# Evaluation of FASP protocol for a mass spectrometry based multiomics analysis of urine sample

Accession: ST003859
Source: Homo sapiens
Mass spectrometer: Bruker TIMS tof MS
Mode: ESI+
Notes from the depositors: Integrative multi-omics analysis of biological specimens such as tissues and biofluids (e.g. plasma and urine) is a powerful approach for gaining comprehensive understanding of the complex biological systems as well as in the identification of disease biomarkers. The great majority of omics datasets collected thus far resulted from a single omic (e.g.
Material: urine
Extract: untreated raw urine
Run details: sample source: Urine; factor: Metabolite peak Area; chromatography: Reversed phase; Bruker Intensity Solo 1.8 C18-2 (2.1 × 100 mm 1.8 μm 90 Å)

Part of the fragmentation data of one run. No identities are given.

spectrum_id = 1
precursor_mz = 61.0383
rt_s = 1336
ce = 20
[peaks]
    44.857 (Intensität 1000)
    52.144 (Intensität 1000)

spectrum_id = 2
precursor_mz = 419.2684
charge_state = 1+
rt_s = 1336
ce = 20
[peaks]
    61.038 (Intensität 1000)
    419.266 (Intensität 732)
    57.069 (Intensität 718)
    147.112 (Intensität 620)
    238.841 (Intensität 437)
    224.829 (Intensität 423)
    350.999 (Intensität 408)
    359.208 (Intensität 310)
    331.790 (Intensität 296)
    358.870 (Intensität 225)
    118.157 (Intensität 127)
    118.968 (Intensität 127)
    176.938 (Intensität 127)
    177.071 (Intensität 127)

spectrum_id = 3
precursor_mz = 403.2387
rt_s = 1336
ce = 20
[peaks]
    295.858 (Intensität 1000)
    113.973 (Intensität 956)
    288.822 (Intensität 867)
    316.067 (Intensität 755)
    285.877 (Intensität 733)
    403.241 (Intensität 689)
    229.812 (Intensität 667)
    127.863 (Intensität 622)
    66.889 (Intensität 200)
    121.136 (Intensität 200)
    143.830 (Intensität 200)
    150.941 (Intensität 200)
    169.078 (Intensität 200)
    249.190 (Intensität 200)

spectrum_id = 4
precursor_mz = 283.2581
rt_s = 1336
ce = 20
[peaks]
    45.032 (Intensität 1000)
    57.069 (Intensität 646)
    61.038 (Intensität 249)
    283.260 (Intensität 243)
    206.014 (Intensität 227)
    174.991 (Intensität 160)
    43.055 (Intensität 94)
    183.487 (Intensität 50)
    183.559 (Intensität 50)
    185.793 (Intensität 50)
    187.311 (Intensität 50)
    191.625 (Intensität 50)

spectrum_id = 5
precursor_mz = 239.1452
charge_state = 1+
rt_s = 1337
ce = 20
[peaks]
    45.033 (Intensität 1000)
    226.947 (Intensität 81)
    163.976 (Intensität 78)
    137.987 (Intensität 66)
    75.020 (Intensität 52)

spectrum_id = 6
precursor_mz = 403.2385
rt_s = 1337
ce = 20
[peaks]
    403.235 (Intensität 1000)
    281.878 (Intensität 697)
    270.798 (Intensität 592)
    281.889 (Intensität 526)
    283.882 (Intensität 526)
    257.820 (Intensität 460)
    309.826 (Intensität 460)
    172.019 (Intensität 224)
    74.898 (Intensität 118)
    106.073 (Intensität 118)
    133.968 (Intensität 118)
    170.011 (Intensität 118)
    202.056 (Intensität 118)
    242.923 (Intensität 118)

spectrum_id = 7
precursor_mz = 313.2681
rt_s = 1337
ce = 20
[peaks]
    89.055 (Intensität 1000)
    232.913 (Intensität 810)
    45.032 (Intensität 730)
    45.968 (Intensität 143)
    124.842 (Intensität 143)
    135.109 (Intensität 143)
    141.815 (Intensität 143)
    142.955 (Intensität 143)
    181.158 (Intensität 143)
    199.828 (Intensität 143)
    223.016 (Intensität 143)
    224.883 (Intensität 143)
    230.974 (Intensität 143)
    244.921 (Intensität 143)

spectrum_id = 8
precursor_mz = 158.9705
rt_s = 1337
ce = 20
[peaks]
    55.933 (Intensität 1000)
    56.941 (Intensität 1000)
    114.981 (Intensität 545)
    70.956 (Intensität 446)
    74.951 (Intensität 354)
    66.062 (Intensität 82)
    68.931 (Intensität 82)
    78.932 (Intensität 82)

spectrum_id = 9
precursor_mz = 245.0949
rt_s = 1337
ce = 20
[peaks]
    61.038 (Intensität 1000)
    211.887 (Intensität 944)
    55.933 (Intensität 759)
    78.505 (Intensität 167)
    82.392 (Intensität 167)
    88.940 (Intensität 167)
    92.134 (Intensität 167)
    94.885 (Intensität 167)
    98.732 (Intensität 167)
    116.336 (Intensität 167)
    142.606 (Intensität 167)

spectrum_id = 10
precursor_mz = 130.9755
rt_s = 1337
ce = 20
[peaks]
    43.029 (Intensität 1000)
    54.904 (Intensität 196)
    61.974 (Intensität 196)
    91.979 (Intensität 196)
    96.118 (Intensität 196)

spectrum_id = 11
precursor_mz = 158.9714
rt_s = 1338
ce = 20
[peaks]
    56.941 (Intensität 1000)
    55.933 (Intensität 887)
    88.967 (Intensität 330)
    59.048 (Intensität 322)
    56.897 (Intensität 78)
    58.903 (Intensität 78)
    59.968 (Intensität 78)
    60.053 (Intensität 78)
    90.994 (Intensität 78)
    95.916 (Intensität 78)
    135.055 (Intensität 78)
    142.175 (Intensität 78)
    145.053 (Intensität 78)

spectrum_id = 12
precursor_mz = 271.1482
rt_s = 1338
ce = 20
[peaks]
    184.942 (Intensität 1000)
    102.946 (Intensität 893)
    45.032 (Intensität 857)
    130.976 (Intensität 714)
    121.063 (Intensität 571)
    152.937 (Intensität 554)
    55.933 (Intensität 500)
    132.922 (Intensität 482)
    108.957 (Intensität 428)
    254.244 (Intensität 303)
    42.925 (Intensität 161)
    66.931 (Intensität 161)
    170.902 (Intensität 161)
    173.940 (Intensität 161)

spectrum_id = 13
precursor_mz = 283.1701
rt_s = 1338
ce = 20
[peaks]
    43.054 (Intensität 1000)
    45.032 (Intensität 749)
    174.922 (Intensität 251)
    55.052 (Intensität 189)
    134.084 (Intensität 181)
    181.156 (Intensität 177)
    152.962 (Intensität 156)
    95.084 (Intensität 152)
    154.977 (Intensität 152)
    83.083 (Intensität 144)
    73.027 (Intensität 140)
    88.073 (Intensität 128)
    73.137 (Intensität 78)
    244.606 (Intensität 41)

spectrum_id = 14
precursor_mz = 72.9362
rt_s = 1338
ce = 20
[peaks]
    55.934 (Intensität 1000)
    72.935 (Intensität 417)
    61.105 (Intensität 75)

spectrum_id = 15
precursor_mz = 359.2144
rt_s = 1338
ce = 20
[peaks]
    57.070 (Intensität 1000)
    114.956 (Intensität 603)
    267.880 (Intensität 269)
    220.994 (Intensität 256)
    61.975 (Intensität 115)
    63.050 (Intensität 115)
    101.057 (Intensität 115)
    143.844 (Intensität 115)
    170.820 (Intensität 115)
    180.210 (Intensität 115)
    222.795 (Intensität 115)
    253.275 (Intensität 115)
    257.114 (Intensität 115)
    260.753 (Intensität 115)

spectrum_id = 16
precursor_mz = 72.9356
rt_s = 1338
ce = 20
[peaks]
    55.933 (Intensität 1000)
    45.032 (Intensität 290)
    47.970 (Intensität 88)
    60.675 (Intensität 79)

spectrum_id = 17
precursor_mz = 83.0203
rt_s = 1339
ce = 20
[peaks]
    41.297 (Intensität 1000)
    47.149 (Intensität 1000)
    49.766 (Intensität 1000)
    53.718 (Intensität 1000)
    57.077 (Intensität 1000)

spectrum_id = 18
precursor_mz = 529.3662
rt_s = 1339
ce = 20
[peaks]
    83.019 (Intensität 1000)
    301.800 (Intensität 949)
    403.226 (Intensität 780)
    45.034 (Intensität 729)
    292.233 (Intensität 661)
    379.280 (Intensität 661)
    452.828 (Intensität 576)
    315.176 (Intensität 424)
    485.339 (Intensität 339)
    497.693 (Intensität 322)
    120.023 (Intensität 153)
    137.830 (Intensität 153)
    179.135 (Intensität 153)
    219.146 (Intensität 153)

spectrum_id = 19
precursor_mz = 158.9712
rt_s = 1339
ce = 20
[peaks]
    56.942 (Intensität 1000)
    59.048 (Intensität 814)
    55.933 (Intensität 429)
    71.928 (Intensität 423)
    55.944 (Intensität 269)
    70.955 (Intensität 160)
    66.964 (Intensität 58)

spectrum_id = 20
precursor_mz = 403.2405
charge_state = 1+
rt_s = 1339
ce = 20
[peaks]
    299.921 (Intensität 1000)
    184.873 (Intensität 850)
    302.853 (Intensität 500)
    403.239 (Intensität 317)
    246.263 (Intensität 183)
    91.090 (Intensität 150)
    110.879 (Intensität 150)
    204.063 (Intensität 150)
    223.890 (Intensität 150)
    239.773 (Intensität 150)
    389.923 (Intensität 150)

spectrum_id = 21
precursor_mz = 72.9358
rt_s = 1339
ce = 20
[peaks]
    72.936 (Intensität 1000)
    55.933 (Intensität 252)
    42.528 (Intensität 78)
    44.084 (Intensität 78)
    50.088 (Intensität 78)
    62.279 (Intensität 78)
    63.356 (Intensität 78)

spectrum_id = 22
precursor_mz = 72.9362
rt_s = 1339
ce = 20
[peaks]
    55.934 (Intensität 1000)
    72.936 (Intensität 171)
    41.609 (Intensität 62)
    44.807 (Intensität 62)
    45.362 (Intensität 62)
    52.690 (Intensität 62)
    62.919 (Intensität 62)
    67.552 (Intensität 62)

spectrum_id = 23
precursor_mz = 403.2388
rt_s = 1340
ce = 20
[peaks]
    403.243 (Intensität 1000)
    242.898 (Intensität 759)
    238.021 (Intensität 586)
    54.978 (Intensität 155)
    61.058 (Intensität 155)
    75.020 (Intensität 155)
    87.997 (Intensität 155)
    157.091 (Intensität 155)
    209.979 (Intensität 155)
    226.815 (Intensität 155)
    240.221 (Intensität 155)
    318.843 (Intensität 155)
    331.053 (Intensität 155)
    332.164 (Intensität 155)

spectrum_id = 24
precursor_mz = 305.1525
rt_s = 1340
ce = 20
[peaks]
    261.887 (Intensität 1000)
    132.947 (Intensität 836)
    142.939 (Intensität 787)
    206.850 (Intensität 787)
    229.905 (Intensität 754)
    55.053 (Intensität 656)
    227.889 (Intensität 623)
    305.155 (Intensität 606)
    263.904 (Intensität 558)
    149.906 (Intensität 508)
    57.068 (Intensität 492)
    245.914 (Intensität 213)
    127.986 (Intensität 148)
    133.075 (Intensität 148)

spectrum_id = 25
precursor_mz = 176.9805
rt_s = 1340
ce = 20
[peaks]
    98.954 (Intensität 1000)
    55.935 (Intensität 655)
    56.942 (Intensität 535)
    148.108 (Intensität 500)
    53.804 (Intensität 155)
    54.020 (Intensität 155)
    56.258 (Intensität 155)
    57.751 (Intensität 155)
    60.157 (Intensität 155)
    62.969 (Intensität 155)
    76.652 (Intensität 155)
    77.316 (Intensität 155)
    83.241 (Intensität 155)
    83.599 (Intensität 155)

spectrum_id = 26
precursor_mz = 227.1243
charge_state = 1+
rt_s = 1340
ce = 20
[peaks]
    227.123 (Intensität 1000)
    84.052 (Intensität 474)
    154.981 (Intensität 474)
    165.019 (Intensität 474)
    183.227 (Intensität 474)

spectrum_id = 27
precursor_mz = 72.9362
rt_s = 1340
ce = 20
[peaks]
    55.933 (Intensität 1000)
    41.073 (Intensität 94)
    52.645 (Intensität 94)
    53.020 (Intensität 94)
    53.488 (Intensität 94)
    56.707 (Intensität 94)
    59.768 (Intensität 94)
    70.685 (Intensität 94)

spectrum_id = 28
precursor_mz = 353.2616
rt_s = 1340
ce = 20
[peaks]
    121.063 (Intensität 1000)
    176.895 (Intensität 946)
    145.098 (Intensität 929)
    59.052 (Intensität 839)
    215.865 (Intensität 839)
    162.095 (Intensität 804)
    118.010 (Intensität 696)
    245.987 (Intensität 661)
    74.952 (Intensität 643)
    155.947 (Intensität 518)
    265.918 (Intensität 500)
    186.889 (Intensität 482)
    197.884 (Intensität 428)
    42.013 (Intensität 161)

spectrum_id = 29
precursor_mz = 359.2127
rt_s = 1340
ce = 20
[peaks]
    102.946 (Intensität 1000)
    359.211 (Intensität 978)
    299.153 (Intensität 867)
    298.916 (Intensität 822)
    273.840 (Intensität 733)
    61.038 (Intensität 645)
    214.022 (Intensität 467)
    41.033 (Intensität 200)
    60.072 (Intensität 200)
    96.892 (Intensität 200)
    138.895 (Intensität 200)
    161.807 (Intensität 200)
    263.782 (Intensität 200)
    267.230 (Intensität 200)

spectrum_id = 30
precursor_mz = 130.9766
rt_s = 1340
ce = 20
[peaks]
    55.915 (Intensität 1000)
    84.032 (Intensität 1000)
    87.035 (Intensität 1000)
    102.965 (Intensität 1000)

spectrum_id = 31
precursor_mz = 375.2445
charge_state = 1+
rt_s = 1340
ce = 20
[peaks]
    375.245 (Intensität 1000)
    136.059 (Intensität 128)
    249.108 (Intensität 128)
    273.891 (Intensität 68)
    56.964 (Intensität 58)
    276.776 (Intensität 22)
    97.984 (Intensität 18)
    111.847 (Intensität 18)
    152.906 (Intensität 18)
    210.822 (Intensität 18)
    214.908 (Intensität 18)
    216.238 (Intensität 18)
    220.824 (Intensität 18)
    296.239 (Intensität 18)

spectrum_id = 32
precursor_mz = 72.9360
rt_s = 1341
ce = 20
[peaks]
    55.934 (Intensität 1000)
    41.550 (Intensität 49)
    41.662 (Intensität 49)
    50.303 (Intensität 49)
    55.305 (Intensität 49)
    58.646 (Intensität 49)
    62.877 (Intensität 49)

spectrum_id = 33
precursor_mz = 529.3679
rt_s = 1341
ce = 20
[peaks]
    209.113 (Intensität 1000)
    315.175 (Intensität 735)
    45.050 (Intensität 418)
    45.032 (Intensität 398)
    292.228 (Intensität 388)
    289.250 (Intensität 337)
    411.862 (Intensität 214)
    404.236 (Intensität 184)
    177.090 (Intensität 143)
    57.993 (Intensität 92)
    152.184 (Intensität 92)
    166.795 (Intensität 92)
    254.297 (Intensität 92)
    257.757 (Intensität 92)

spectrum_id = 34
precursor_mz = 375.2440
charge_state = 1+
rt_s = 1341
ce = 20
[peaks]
    375.247 (Intensität 1000)
    41.036 (Intensität 113)
    281.001 (Intensität 97)
    299.890 (Intensität 92)
    87.041 (Intensität 83)
    45.038 (Intensität 71)
    189.021 (Intensität 71)
    191.986 (Intensität 57)
    44.048 (Intensität 37)
    281.049 (Intensität 32)
    171.073 (Intensität 30)
    142.021 (Intensität 23)
    63.967 (Intensität 21)
    87.121 (Intensität 21)

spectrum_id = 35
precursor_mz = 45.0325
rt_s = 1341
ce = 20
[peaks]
    44.144 (Intensität 1000)
    44.266 (Intensität 1000)

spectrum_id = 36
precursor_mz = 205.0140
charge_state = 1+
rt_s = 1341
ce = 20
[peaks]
    146.090 (Intensität 1000)
    74.952 (Intensität 685)
    71.950 (Intensität 593)
    40.975 (Intensität 352)
    92.975 (Intensität 167)
    110.152 (Intensität 167)
    116.057 (Intensität 167)
    133.027 (Intensität 167)
    163.103 (Intensität 167)
    169.983 (Intensität 167)
    176.858 (Intensität 167)

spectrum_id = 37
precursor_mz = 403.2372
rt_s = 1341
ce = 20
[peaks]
    61.039 (Intensität 1000)
    403.236 (Intensität 496)
    150.964 (Intensität 386)
    320.892 (Intensität 331)
    158.931 (Intensität 268)
    273.869 (Intensität 236)
    316.104 (Intensität 189)
    86.915 (Intensität 71)
    92.086 (Intensität 71)
    116.866 (Intensität 71)
    195.251 (Intensität 71)
    224.883 (Intensität 71)
    278.927 (Intensität 71)
    283.966 (Intensität 71)

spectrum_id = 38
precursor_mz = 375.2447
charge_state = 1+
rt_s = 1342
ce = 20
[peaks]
    375.246 (Intensität 1000)
    305.684 (Intensität 164)
    228.846 (Intensität 153)
    69.950 (Intensität 133)
    268.871 (Intensität 118)
    173.075 (Intensität 104)
    357.063 (Intensität 29)
    52.063 (Intensität 26)
    98.960 (Intensität 26)
    159.927 (Intensität 26)
    199.096 (Intensität 26)
    220.175 (Intensität 26)
    262.752 (Intensität 26)
    273.063 (Intensität 26)

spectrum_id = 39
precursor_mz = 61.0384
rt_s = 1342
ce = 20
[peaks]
    55.915 (Intensität 1000)

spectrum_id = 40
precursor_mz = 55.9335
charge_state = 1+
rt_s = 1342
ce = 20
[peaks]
    55.934 (Intensität 1000)

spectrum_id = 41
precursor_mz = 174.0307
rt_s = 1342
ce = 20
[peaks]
    55.946 (Intensität 1000)
    41.331 (Intensität 818)
    41.896 (Intensität 818)
    60.587 (Intensität 818)
    77.270 (Intensität 818)
    79.517 (Intensität 818)
    101.048 (Intensität 818)
    111.985 (Intensität 818)
    143.797 (Intensität 818)

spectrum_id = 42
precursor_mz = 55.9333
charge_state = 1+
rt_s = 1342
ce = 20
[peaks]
    55.933 (Intensität 1000)
    46.521 (Intensität 21)
    49.730 (Intensität 21)

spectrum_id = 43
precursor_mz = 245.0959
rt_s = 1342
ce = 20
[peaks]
    57.066 (Intensität 1000)
    139.073 (Intensität 681)
    58.063 (Intensität 458)
    184.204 (Intensität 389)
    138.126 (Intensität 125)
    168.984 (Intensität 125)
    198.779 (Intensität 125)

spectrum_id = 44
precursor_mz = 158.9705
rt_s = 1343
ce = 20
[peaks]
    56.942 (Intensität 1000)
    59.049 (Intensität 311)
    72.937 (Intensität 293)
    70.957 (Intensität 275)
    90.947 (Intensität 240)
    55.934 (Intensität 192)
    146.134 (Intensität 54)

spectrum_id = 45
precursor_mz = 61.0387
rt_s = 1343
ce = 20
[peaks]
    47.526 (Intensität 1000)
    40.591 (Intensität 375)
    44.184 (Intensität 375)
    50.937 (Intensität 375)
    53.344 (Intensität 375)
    54.904 (Intensität 375)

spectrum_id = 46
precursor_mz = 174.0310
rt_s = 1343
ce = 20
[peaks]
    55.935 (Intensität 1000)
    63.000 (Intensität 591)
    121.041 (Intensität 375)
    43.048 (Intensität 102)
    65.889 (Intensität 102)
    76.078 (Intensität 102)
    101.969 (Intensität 102)
    109.927 (Intensität 102)
    144.061 (Intensität 102)
    171.939 (Intensität 102)

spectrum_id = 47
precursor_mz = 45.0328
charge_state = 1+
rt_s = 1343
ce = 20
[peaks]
    40.341 (Intensität 1000)

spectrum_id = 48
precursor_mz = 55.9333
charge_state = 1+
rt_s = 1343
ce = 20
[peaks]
    55.933 (Intensität 1000)
    46.144 (Intensität 29)
    46.667 (Intensität 29)
    51.342 (Intensität 29)

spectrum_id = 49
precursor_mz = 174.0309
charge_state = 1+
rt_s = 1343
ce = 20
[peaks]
    55.933 (Intensität 1000)
    71.046 (Intensität 530)
    72.936 (Intensität 530)
    52.072 (Intensität 90)
    59.968 (Intensität 90)
    65.038 (Intensität 90)
    100.991 (Intensität 90)
    117.993 (Intensität 90)
    159.065 (Intensität 90)

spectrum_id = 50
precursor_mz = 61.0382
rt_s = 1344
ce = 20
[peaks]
    59.054 (Intensität 1000)

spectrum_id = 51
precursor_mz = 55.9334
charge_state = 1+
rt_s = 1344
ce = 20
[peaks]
    55.933 (Intensität 1000)
    44.316 (Intensität 94)
    44.687 (Intensität 94)
    48.526 (Intensität 94)
    50.917 (Intensität 94)
    52.927 (Intensität 94)

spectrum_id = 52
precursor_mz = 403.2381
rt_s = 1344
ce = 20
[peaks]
    403.239 (Intensität 1000)
    257.321 (Intensität 397)
    225.053 (Intensität 305)
    289.869 (Intensität 213)
    344.803 (Intensität 184)
    79.093 (Intensität 64)
    97.897 (Intensität 64)
    155.047 (Intensität 64)
    161.102 (Intensität 64)
    266.223 (Intensität 64)
    301.194 (Intensität 64)
    309.726 (Intensität 64)
    334.868 (Intensität 64)
    338.137 (Intensität 64)

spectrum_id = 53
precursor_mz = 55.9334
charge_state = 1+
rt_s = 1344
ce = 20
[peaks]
    55.933 (Intensität 1000)
    49.209 (Intensität 30)
    51.447 (Intensität 30)

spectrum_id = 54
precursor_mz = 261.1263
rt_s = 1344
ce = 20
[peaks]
    261.123 (Intensität 1000)
    158.970 (Intensität 720)
    90.945 (Intensität 573)
    102.946 (Intensität 573)
    43.053 (Intensität 440)
    136.037 (Intensität 373)
    166.051 (Intensität 120)
    242.081 (Intensität 120)

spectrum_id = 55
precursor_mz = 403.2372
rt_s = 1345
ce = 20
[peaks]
    403.234 (Intensität 1000)
    339.153 (Intensität 449)
    127.991 (Intensität 316)
    260.858 (Intensität 296)
    126.946 (Intensität 245)
    102.987 (Intensität 92)
    206.147 (Intensität 92)
    299.848 (Intensität 92)
    339.011 (Intensität 92)
    351.203 (Intensität 92)
    372.337 (Intensität 92)
    380.055 (Intensität 92)
    394.006 (Intensität 92)

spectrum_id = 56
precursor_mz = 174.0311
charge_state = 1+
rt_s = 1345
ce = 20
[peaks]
    84.078 (Intensität 1000)
    55.932 (Intensität 813)
    63.001 (Intensität 400)
    148.988 (Intensität 373)
    58.966 (Intensität 120)
    101.036 (Intensität 120)
    115.945 (Intensität 120)
    118.979 (Intensität 120)
    133.943 (Intensität 120)

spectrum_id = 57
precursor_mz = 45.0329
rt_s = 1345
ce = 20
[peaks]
    41.842 (Intensität 1000)

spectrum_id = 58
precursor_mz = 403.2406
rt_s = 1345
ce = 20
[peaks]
    403.239 (Intensität 1000)
    306.901 (Intensität 514)
    317.172 (Intensität 431)
    209.881 (Intensität 333)
    115.153 (Intensität 125)
    194.766 (Intensität 125)
    228.190 (Intensität 125)
    229.046 (Intensität 125)
    231.053 (Intensität 125)
    280.257 (Intensität 125)
    292.338 (Intensität 125)
    322.939 (Intensität 125)
    343.709 (Intensität 125)
    362.922 (Intensität 125)

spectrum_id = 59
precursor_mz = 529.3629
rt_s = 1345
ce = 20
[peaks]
    45.032 (Intensität 1000)
    317.181 (Intensität 1000)
    42.010 (Intensität 923)
    121.064 (Intensität 731)
    315.174 (Intensität 731)
    349.852 (Intensität 558)
    244.847 (Intensität 519)
    362.841 (Intensität 500)
    294.832 (Intensität 365)
    48.043 (Intensität 173)
    96.015 (Intensität 173)
    165.100 (Intensität 173)
    190.206 (Intensität 173)
    257.132 (Intensität 173)

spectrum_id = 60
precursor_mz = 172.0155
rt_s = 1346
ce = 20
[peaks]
    55.764 (Intensität 1000)
    58.323 (Intensität 1000)
    59.417 (Intensität 1000)
    62.245 (Intensität 1000)
    78.813 (Intensität 1000)
    92.004 (Intensität 1000)
    95.228 (Intensität 1000)
    111.688 (Intensität 1000)
    127.790 (Intensität 1000)
    132.857 (Intensität 1000)
    170.487 (Intensität 1000)
